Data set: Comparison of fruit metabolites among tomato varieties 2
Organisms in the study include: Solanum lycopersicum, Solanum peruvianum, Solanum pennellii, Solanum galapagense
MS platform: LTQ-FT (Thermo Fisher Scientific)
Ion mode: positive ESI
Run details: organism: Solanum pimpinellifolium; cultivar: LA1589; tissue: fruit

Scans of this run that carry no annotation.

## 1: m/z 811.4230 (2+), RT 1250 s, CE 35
# high [above 50% of base peak]
736.827
# mid [10-50%]
666.184	680.291	681.148	722.971	737.566	788.462	1165.568
# low [below 10%]
727.909	793.552	1066.417	1164.679	1166.602	1222.456

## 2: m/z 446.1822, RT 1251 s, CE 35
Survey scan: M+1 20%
# high [above 50% of base peak]
284.165

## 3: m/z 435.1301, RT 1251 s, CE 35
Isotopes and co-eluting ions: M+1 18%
# high [above 50% of base peak]
273.142	417.173
# mid [10-50%]
297.139	315.221	339.015	369.011	381.060	399.035
# low [below 10%]
267.987	349.271	389.329	390.940

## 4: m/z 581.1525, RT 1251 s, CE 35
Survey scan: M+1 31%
# high [above 50% of base peak]
287.136
# mid [10-50%]
448.977
# low [below 10%]
273.198	418.745

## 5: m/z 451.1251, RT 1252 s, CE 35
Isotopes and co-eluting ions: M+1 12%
# high [above 50% of base peak]
289.183
# mid [10-50%]
304.976	341.761	433.365
# low [below 10%]
279.152	287.954	297.372	307.276	311.147	391.236	434.277	436.043

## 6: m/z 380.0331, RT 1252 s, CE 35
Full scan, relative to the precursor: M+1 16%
# high [above 50% of base peak]
311.955

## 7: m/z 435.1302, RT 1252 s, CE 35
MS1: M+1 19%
# high [above 50% of base peak]
273.251	417.017
# mid [10-50%]
315.190	339.189	369.169	381.243	399.084
# low [below 10%]
255.287	269.243	285.030	297.082	349.106	389.045	391.457

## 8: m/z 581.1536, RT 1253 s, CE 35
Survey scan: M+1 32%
# high [above 50% of base peak]
287.070
# mid [10-50%]
448.994
# low [below 10%]
368.163	418.781	562.214

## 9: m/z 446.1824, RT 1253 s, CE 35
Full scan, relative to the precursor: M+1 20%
# high [above 50% of base peak]
284.174
# low [below 10%]
147.046	317.156	428.241

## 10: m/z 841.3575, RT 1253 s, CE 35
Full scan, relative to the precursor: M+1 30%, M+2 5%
# high [above 50% of base peak]
647.242	809.159
# mid [10-50%]
626.249	652.196	679.150	684.161	791.279	823.209
# low [below 10%]
490.183	522.116	629.092	643.185	670.116	773.153

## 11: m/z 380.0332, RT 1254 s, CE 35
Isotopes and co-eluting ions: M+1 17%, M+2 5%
# high [above 50% of base peak]
311.988

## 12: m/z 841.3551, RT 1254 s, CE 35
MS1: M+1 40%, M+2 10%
# high [above 50% of base peak]
809.221
# mid [10-50%]
626.256	647.242	652.226	679.168	684.248	791.164
# low [below 10%]
464.235	490.193	522.190	629.282	643.077	670.081	823.195

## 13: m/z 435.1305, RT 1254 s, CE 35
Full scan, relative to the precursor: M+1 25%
# high [above 50% of base peak]
273.093	417.011
# mid [10-50%]
188.224	249.778	255.138	269.238	301.735	350.893	391.027	398.932	407.204	418.311	420.294	420.970

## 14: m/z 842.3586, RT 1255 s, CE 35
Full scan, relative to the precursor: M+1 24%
# high [above 50% of base peak]
810.362
# mid [10-50%]
627.235	647.219	648.228	653.246	680.249	685.262	792.196
# low [below 10%]
626.239	652.168	671.148	684.161	809.580	824.211

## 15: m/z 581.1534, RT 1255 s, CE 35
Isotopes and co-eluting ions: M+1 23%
# high [above 50% of base peak]
287.178
# mid [10-50%]
368.299	419.039	449.023	550.980	562.343
# low [below 10%]
332.274	367.264	369.343	405.317	536.385	548.327	549.282	563.341

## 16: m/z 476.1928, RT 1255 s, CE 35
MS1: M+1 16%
# high [above 50% of base peak]
314.137
# mid [10-50%]
177.103

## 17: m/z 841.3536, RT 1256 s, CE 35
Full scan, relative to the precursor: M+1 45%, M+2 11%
# high [above 50% of base peak]
809.190
# mid [10-50%]
626.201	647.280	652.150	679.121	684.134	791.249
# low [below 10%]
464.279	490.182	522.067	603.156	629.285	643.127	670.058

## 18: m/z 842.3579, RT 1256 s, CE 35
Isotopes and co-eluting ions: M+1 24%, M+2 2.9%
# high [above 50% of base peak]
810.245
# mid [10-50%]
627.364	647.370	648.209	653.297	680.226	685.175	792.197	809.549
# low [below 10%]
626.364	652.341	671.145	679.164	684.166

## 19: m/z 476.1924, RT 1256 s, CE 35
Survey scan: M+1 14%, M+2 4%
# high [above 50% of base peak]
314.150
# mid [10-50%]
177.074

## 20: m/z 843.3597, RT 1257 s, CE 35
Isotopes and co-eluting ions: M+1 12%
# high [above 50% of base peak]
811.205
# mid [10-50%]
628.248	648.184	649.164	654.231	680.412	681.266	686.170
# low [below 10%]
627.234	647.221	652.337	653.206	685.176	793.332

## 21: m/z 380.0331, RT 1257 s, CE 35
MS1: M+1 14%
# high [above 50% of base peak]
311.888

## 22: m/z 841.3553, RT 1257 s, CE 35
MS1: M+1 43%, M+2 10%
# high [above 50% of base peak]
809.168
# mid [10-50%]
626.214	647.182	652.203	679.185	684.195	791.276
# low [below 10%]
464.260	490.210	522.175	603.119	629.159	643.072	670.116

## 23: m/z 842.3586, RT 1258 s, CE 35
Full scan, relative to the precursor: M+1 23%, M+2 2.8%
# high [above 50% of base peak]
810.148
# mid [10-50%]
627.321	647.340	648.245	653.194	680.252	685.249	792.302
# low [below 10%]
626.325	630.213	652.197	671.047	679.374	684.160

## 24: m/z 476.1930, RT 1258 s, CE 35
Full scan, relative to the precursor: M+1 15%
# high [above 50% of base peak]
314.150
# mid [10-50%]
177.162

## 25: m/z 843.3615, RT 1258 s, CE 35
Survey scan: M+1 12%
# high [above 50% of base peak]
811.152
# mid [10-50%]
628.194	648.248	649.196	653.217	654.251	681.267	685.329	686.179	793.048
# low [below 10%]
627.136	647.249	672.133	680.284

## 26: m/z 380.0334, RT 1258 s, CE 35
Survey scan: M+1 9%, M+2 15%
# high [above 50% of base peak]
311.943

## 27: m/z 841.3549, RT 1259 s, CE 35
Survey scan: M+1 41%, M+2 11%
# high [above 50% of base peak]
809.310
# mid [10-50%]
626.174	647.187	652.303	679.277	684.209	791.256
# low [below 10%]
464.265	490.251	522.180	603.274	629.320	643.182	670.162

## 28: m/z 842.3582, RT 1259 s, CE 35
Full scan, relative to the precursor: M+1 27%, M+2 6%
# high [above 50% of base peak]
810.266
# mid [10-50%]
627.329	647.324	648.300	652.321	653.288	680.253	685.272	792.147
# low [below 10%]
523.116	630.269	671.085	679.164	684.259

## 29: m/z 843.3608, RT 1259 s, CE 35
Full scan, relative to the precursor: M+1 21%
# high [above 50% of base peak]
811.155
# mid [10-50%]
628.260	648.213	649.160	653.225	654.179	680.179	681.075	685.368	686.275	793.301
# low [below 10%]
627.254	647.190	671.906

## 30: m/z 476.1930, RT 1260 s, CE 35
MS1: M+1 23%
# high [above 50% of base peak]
314.127
# mid [10-50%]
177.072
# low [below 10%]
147.088

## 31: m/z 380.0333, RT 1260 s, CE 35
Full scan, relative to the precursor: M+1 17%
# high [above 50% of base peak]
311.978

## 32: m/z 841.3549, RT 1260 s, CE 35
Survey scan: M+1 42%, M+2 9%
# high [above 50% of base peak]
647.275	809.147
# mid [10-50%]
522.254	626.203	652.232	679.129	684.153	791.295
# low [below 10%]
464.248	490.108	603.133	629.257	670.008	805.270

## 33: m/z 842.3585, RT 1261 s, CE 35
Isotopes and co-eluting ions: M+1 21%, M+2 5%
# high [above 50% of base peak]
810.349
# mid [10-50%]
627.235	647.378	648.223	653.249	680.260	684.351	685.287	792.305	809.624
# low [below 10%]
523.260	626.215	652.259	679.392

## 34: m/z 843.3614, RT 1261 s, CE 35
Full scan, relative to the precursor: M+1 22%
# high [above 50% of base peak]
811.217
# mid [10-50%]
628.324	647.452	648.241	649.290	653.165	654.140	681.235	685.335	686.183	793.205	810.584
# low [below 10%]
680.155	825.315

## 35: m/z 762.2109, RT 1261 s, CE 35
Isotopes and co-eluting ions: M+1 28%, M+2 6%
# high [above 50% of base peak]
368.996	640.883
# mid [10-50%]
273.152	315.100	351.156	479.181	487.094	622.889
# low [below 10%]
324.989	398.980	417.107	469.029	605.152	640.133

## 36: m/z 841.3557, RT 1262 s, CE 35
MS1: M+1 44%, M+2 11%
# high [above 50% of base peak]
647.277	679.269	684.276	809.281
# mid [10-50%]
522.112	626.238	652.215	791.161
# low [below 10%]
464.277	490.117	629.330	643.208	670.070	823.095

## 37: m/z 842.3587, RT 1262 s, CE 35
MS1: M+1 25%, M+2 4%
# high [above 50% of base peak]
648.282	680.302	810.194
# mid [10-50%]
627.320	644.259	647.367	652.144	653.159	679.410	684.094	685.185	792.266
# low [below 10%]
523.257	824.187

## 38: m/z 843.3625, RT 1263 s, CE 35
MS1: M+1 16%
# high [above 50% of base peak]
681.238	811.138
# mid [10-50%]
628.176	647.266	648.451	649.283	653.176	654.229	680.253	685.169	686.192	807.112	825.184
# low [below 10%]
679.154

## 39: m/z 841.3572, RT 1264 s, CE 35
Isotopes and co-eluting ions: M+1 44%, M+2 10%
# high [above 50% of base peak]
647.157	652.218	679.207	684.175	809.244
# mid [10-50%]
522.133	626.313	643.247	791.339
# low [below 10%]
490.240	629.210	670.017	805.238	823.196

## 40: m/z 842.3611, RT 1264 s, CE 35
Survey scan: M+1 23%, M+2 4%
# high [above 50% of base peak]
648.203	653.283	680.160	685.174	810.308
# mid [10-50%]
523.179	627.372	647.331	652.220	679.195	684.200	792.047	809.608	824.226

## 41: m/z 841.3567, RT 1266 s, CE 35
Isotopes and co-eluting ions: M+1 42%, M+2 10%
# high [above 50% of base peak]
647.229	679.103	684.140	809.228
# mid [10-50%]
522.171	626.245	652.260	791.120
# low [below 10%]
464.247	490.162	611.287	629.148	643.108	805.157

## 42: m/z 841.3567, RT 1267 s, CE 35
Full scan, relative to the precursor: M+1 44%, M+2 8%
# high [above 50% of base peak]
647.161	679.150	684.127	809.205
# mid [10-50%]
522.150	626.201	629.203	652.178	791.085	823.187
# low [below 10%]
464.275	643.205	773.257	805.066

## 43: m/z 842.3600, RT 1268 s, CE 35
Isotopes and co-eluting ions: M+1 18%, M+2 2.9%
# high [above 50% of base peak]
680.163	810.148
# mid [10-50%]
627.335	647.301	648.304	652.157	653.118	679.358	684.162	685.209	792.082	824.182
# low [below 10%]
774.294	806.116

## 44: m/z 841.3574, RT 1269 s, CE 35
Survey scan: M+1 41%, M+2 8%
# high [above 50% of base peak]
679.153	684.117	791.272	809.178
# mid [10-50%]
522.177	626.297	647.173	652.280	773.239	805.269	823.264
# low [below 10%]
629.151	666.334	755.307

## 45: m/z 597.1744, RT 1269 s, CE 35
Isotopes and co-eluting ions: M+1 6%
# high [above 50% of base peak]
287.102	288.091	289.061
# mid [10-50%]
449.943	450.953
# low [below 10%]
435.002	448.890	579.101

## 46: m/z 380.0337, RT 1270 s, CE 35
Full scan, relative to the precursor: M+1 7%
# high [above 50% of base peak]
311.925

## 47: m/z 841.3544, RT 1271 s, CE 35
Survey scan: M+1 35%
# high [above 50% of base peak]
684.173	791.225	809.251	823.223
# mid [10-50%]
626.171	634.163	647.223	652.209	666.203	679.188	755.191	773.280	787.234	805.232

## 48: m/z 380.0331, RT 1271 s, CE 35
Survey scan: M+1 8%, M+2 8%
# high [above 50% of base peak]
311.926

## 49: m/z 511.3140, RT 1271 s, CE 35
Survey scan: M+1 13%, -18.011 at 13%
# high [above 50% of base peak]
349.158	467.303	493.436
# mid [10-50%]
348.176	377.034	421.112	430.098	431.109	437.529	446.244	457.250	466.448	475.175	494.504

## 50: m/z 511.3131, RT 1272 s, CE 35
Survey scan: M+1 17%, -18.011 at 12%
# high [above 50% of base peak]
313.169	347.127	349.167	467.151	493.011
# mid [10-50%]
331.103	408.462	424.398	429.808	430.851	436.420	450.290	457.531	475.305

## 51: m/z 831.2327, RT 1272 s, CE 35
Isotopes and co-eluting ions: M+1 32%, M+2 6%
# high [above 50% of base peak]
251.139
# mid [10-50%]
273.111	523.022	580.729	812.953
# low [below 10%]
234.171	291.067	309.169	397.261	559.087	667.053	685.064	702.017	818.463

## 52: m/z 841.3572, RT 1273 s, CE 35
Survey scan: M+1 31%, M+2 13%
# high [above 50% of base peak]
791.153	809.181	823.210
# mid [10-50%]
626.211	634.154	647.211	652.192	666.192	679.239	684.205	755.205	773.306	787.305	805.192

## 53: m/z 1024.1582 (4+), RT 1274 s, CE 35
# high [above 50% of base peak]
1005.594	1307.464
# mid [10-50%]
973.916	976.455	980.806	994.230	996.777	998.648	1001.123	1193.157	1201.633	1231.427	1301.469	1340.454

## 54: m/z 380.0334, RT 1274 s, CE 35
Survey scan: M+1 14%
# high [above 50% of base peak]
311.931

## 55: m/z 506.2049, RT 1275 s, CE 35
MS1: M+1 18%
# high [above 50% of base peak]
177.054	344.054
# low [below 10%]
145.034	321.192	339.216

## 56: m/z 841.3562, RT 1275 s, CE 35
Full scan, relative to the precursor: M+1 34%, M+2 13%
# high [above 50% of base peak]
684.135	791.312	809.149	823.073
# mid [10-50%]
626.291	634.118	647.152	652.175	666.199	679.070	755.204	773.200	787.167	805.313

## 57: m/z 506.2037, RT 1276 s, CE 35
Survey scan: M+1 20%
# high [above 50% of base peak]
177.062	344.130
# low [below 10%]
145.092	321.073	339.056

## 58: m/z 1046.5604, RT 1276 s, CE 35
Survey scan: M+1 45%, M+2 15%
# high [above 50% of base peak]
1028.522

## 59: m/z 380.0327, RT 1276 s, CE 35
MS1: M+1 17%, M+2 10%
# high [above 50% of base peak]
311.971

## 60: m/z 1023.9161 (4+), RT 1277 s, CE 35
# high [above 50% of base peak]
998.658	1005.647	1307.501
# mid [10-50%]
973.984	980.876	989.788	994.167	999.977	1001.179	1006.703	1201.648	1293.269	1301.469	1340.555

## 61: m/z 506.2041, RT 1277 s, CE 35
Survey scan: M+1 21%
# high [above 50% of base peak]
177.090	344.069
# low [below 10%]
145.101	321.100	339.201

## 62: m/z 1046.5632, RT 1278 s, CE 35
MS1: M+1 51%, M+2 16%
# high [above 50% of base peak]
1028.491
# low [below 10%]
1029.559

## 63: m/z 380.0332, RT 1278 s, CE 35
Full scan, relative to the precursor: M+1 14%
# high [above 50% of base peak]
311.953

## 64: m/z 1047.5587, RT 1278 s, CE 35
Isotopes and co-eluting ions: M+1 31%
# high [above 50% of base peak]
1029.510

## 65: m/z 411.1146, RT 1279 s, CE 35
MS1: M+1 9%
# high [above 50% of base peak]
214.024	392.428	393.324
# mid [10-50%]
215.123	227.987	285.059	307.937	341.140	351.252	362.821	368.175	382.248	383.377	396.154

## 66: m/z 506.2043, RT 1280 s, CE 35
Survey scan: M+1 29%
# high [above 50% of base peak]
177.066	344.075
# low [below 10%]
145.166	321.151	339.131	488.089

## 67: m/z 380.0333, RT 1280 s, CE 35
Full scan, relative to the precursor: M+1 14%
# high [above 50% of base peak]
312.028

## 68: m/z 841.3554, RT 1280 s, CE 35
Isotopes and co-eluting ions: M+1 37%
# high [above 50% of base peak]
647.370	679.161	809.416
# mid [10-50%]
522.279	629.172	643.202	652.188	661.315	684.148	791.146	805.160	808.808	823.168
# low [below 10%]
626.367

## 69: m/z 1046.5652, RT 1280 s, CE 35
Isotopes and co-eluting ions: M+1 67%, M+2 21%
# high [above 50% of base peak]
1028.470

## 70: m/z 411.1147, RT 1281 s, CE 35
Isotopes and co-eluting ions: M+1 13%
# high [above 50% of base peak]
383.186	393.356	403.161
# mid [10-50%]
219.159	235.250	247.282	261.165	291.302	330.712	351.247	379.245	380.219	392.207	395.290

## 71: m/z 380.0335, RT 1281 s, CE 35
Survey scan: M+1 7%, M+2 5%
# high [above 50% of base peak]
311.915

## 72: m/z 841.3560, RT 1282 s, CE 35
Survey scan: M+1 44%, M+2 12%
# high [above 50% of base peak]
679.195
# mid [10-50%]
643.199	647.212	652.104	684.300	791.328	805.086	809.279	823.190
# low [below 10%]
522.238	626.102	629.082	661.005	773.266

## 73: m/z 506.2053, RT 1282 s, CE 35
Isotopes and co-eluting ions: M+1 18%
# high [above 50% of base peak]
177.143	344.178
# mid [10-50%]
415.762	488.139
# low [below 10%]
145.162	321.075	339.264	343.398	424.679	474.228	485.713	496.788

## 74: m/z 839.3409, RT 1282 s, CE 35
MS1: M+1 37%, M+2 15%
# high [above 50% of base peak]
522.184	677.142	821.173
# mid [10-50%]
659.033	685.826	765.415	789.304	807.222	820.497
# low [below 10%]
591.240	627.017	787.558	795.091	816.224

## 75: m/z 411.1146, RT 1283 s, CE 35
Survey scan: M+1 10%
# high [above 50% of base peak]
393.027
# mid [10-50%]
175.181	231.287	283.136	288.796	315.176	336.278	364.665	365.314	368.346	375.070	393.819	394.437	402.699

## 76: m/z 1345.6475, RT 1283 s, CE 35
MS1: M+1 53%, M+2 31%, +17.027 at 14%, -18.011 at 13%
# high [above 50% of base peak]
535.227	1166.293
# mid [10-50%]
898.685

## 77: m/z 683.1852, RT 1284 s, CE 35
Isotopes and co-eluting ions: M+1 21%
# high [above 50% of base peak]
503.051	521.022
# mid [10-50%]
272.983	297.112	315.023	339.027	381.100	434.191	458.986	484.979	520.248	647.021	664.656	665.505

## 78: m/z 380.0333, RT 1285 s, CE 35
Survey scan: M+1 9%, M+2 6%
# high [above 50% of base peak]
311.924

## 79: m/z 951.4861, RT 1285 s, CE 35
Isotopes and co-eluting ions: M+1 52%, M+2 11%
# high [above 50% of base peak]
771.094	789.247
# mid [10-50%]
446.406	456.047	465.480	591.514	643.558	725.161	738.274	743.262	775.447	831.515	876.614	933.207

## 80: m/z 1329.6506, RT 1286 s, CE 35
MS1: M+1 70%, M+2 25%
# high [above 50% of base peak]
470.059

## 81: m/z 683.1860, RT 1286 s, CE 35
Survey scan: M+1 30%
# high [above 50% of base peak]
503.185	520.976
# mid [10-50%]
314.998	381.139	485.055	665.058
# low [below 10%]
273.173	297.137	526.164	629.253	647.111	651.106	664.137	666.078

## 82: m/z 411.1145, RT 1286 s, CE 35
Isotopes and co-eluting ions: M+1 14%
# high [above 50% of base peak]
393.243
# mid [10-50%]
223.155	247.044	249.267	284.995	325.240	327.210	341.885	367.252	369.302	374.896	383.381	392.387	394.291

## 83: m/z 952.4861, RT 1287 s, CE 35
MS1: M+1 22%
# high [above 50% of base peak]
823.275	877.148	920.185	934.291
# mid [10-50%]
613.199	763.155	789.014	790.469	791.422	797.344	806.248	845.041	890.130	916.225

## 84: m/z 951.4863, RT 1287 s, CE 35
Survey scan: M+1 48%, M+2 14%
# high [above 50% of base peak]
594.083	627.250	771.238	789.215	895.285	907.392	908.243	930.096	933.151
# mid [10-50%]
354.305	614.559	659.889	836.237	877.451

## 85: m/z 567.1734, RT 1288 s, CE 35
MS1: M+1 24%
# high [above 50% of base peak]
405.029	434.952
# mid [10-50%]
273.145	315.170	369.176	417.130	447.037	459.072	506.347	549.073
# low [below 10%]
194.949	387.108	513.014	530.965

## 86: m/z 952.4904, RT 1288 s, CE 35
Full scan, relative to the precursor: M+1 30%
# high [above 50% of base peak]
645.016	822.850	845.185	877.028	920.100	934.430
# mid [10-50%]
613.255	621.364	704.135	720.091	791.436	797.139	830.248	863.588

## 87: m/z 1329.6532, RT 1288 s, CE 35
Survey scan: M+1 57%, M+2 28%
# high [above 50% of base peak]
1004.123

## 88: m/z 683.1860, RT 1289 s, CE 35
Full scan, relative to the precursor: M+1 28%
# high [above 50% of base peak]
503.158	521.109	665.179
# mid [10-50%]
315.204	485.054	520.451	526.173	601.611	632.909	651.161	664.521	666.224
# low [below 10%]
505.104	674.937

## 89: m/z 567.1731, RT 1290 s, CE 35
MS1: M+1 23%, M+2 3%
# high [above 50% of base peak]
405.094	434.969
# mid [10-50%]
273.122	315.109	369.209	417.038	459.130	506.334	548.993
# low [below 10%]
339.158	387.026	447.024	513.064	531.084

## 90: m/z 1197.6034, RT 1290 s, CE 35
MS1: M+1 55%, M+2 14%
# high [above 50% of base peak]
1178.457	1179.531
# mid [10-50%]
398.674	548.131	711.279	981.450	1017.078	1033.823	1034.953	1035.704	1047.730	1130.301	1138.031	1177.679

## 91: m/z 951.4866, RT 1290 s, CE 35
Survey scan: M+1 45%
# high [above 50% of base peak]
703.125	789.272	907.085	933.078	935.716
# mid [10-50%]
328.377	523.217	627.257	680.824	713.913	771.253	793.729	847.692	901.139
